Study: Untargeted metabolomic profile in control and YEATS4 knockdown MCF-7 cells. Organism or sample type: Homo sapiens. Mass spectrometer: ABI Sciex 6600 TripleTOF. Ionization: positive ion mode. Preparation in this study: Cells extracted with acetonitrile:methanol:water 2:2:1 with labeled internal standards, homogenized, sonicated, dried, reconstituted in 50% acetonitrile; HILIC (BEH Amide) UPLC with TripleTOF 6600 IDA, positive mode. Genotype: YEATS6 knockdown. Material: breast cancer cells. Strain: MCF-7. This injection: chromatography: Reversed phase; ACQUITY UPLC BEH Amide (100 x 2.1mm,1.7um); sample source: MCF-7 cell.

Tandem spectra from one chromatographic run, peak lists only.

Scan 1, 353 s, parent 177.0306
[70.067:100];[134.099:100];[41.037:67];[44.051:67];[65.929:67];[159.019:67];[53.057:33];[71.068:33];[126.141:33];[147.039:33];[149.081:33];[123.044:29];[126.888:29];[127.167:29]

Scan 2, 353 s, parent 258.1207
[104.108:100];[184.080:41];[86.099:39];[125.002:24];[60.083:20];[98.979:7];[71.074:4];[112.064:4];[166.065:4];[58.066:3];[199.122:3];[41.974:1];[56.047:1];[80.059:1]

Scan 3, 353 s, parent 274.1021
[104.107:100];[121.029:100];[46.920:67];[70.063:67];[86.099:67];[113.991:67];[125.008:67];[141.056:67];[168.003:67];[173.044:67];[42.981:33];[54.897:33];[60.047:33];[73.034:33]

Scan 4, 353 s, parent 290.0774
[185.030:100];[124.009:68];[189.022:33];[109.995:20];[113.991:20];[97.993:13];[100.010:13];[115.053:13];[139.023:13];[187.034:13];[207.042:13];[60.977:7];[70.070:7];[73.918:7]

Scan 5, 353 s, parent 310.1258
[121.030:100];[70.068:62];[125.027:35];[151.047:35];[112.045:28];[123.047:28];[126.057:28];[150.057:28];[167.039:28];[178.061:28];[179.043:28];[180.073:28];[197.057:28];[213.131:28]

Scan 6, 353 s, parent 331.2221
[185.030:100];[124.011:41];[70.067:38];[211.162:27];[177.034:26];[98.989:18];[228.193:18];[313.095:18];[141.038:13];[169.143:13];[314.200:13];[60.057:9];[71.049:9];[96.014:9]

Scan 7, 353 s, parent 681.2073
[513.148:100];[681.204:34];[527.165:21];[359.109:17];[535.142:13];[345.078:12];[191.049:10];[185.029:6];[549.141:6];[124.006:4];[169.136:4];[211.162:4];[334.044:4];[352.068:4]

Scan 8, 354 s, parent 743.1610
[513.148:100];[527.158:96];[359.115:48];[528.175:48];[602.822:48];[677.365:48];[191.047:32];[408.178:32];[424.167:32];[499.145:32];[533.216:32];[535.136:32];[616.385:32];[667.885:32]

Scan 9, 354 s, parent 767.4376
[767.440:100];[749.428:1]

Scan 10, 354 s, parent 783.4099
[767.440:100];[783.419:62];[753.404:3];[749.424:2];[765.409:2];[527.168:2];[721.353:2];[765.106:2];[781.013:2]

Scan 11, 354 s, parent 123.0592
[42.036:100];[80.051:42];[78.035:15];[41.027:13];[53.043:6];[82.054:4];[40.018:2];[50.984:2];[96.043:2];[40.909:2];[43.970:2];[46.022:2];[49.950:2];[54.038:2]

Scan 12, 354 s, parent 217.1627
[72.082:100];[80.055:100];[84.083:100];[55.057:67];[70.065:67];[98.980:67];[195.120:67];[43.018:33];[45.035:33];[56.907:33];[59.033:33];[60.053:33];[69.073:33];[74.024:33]
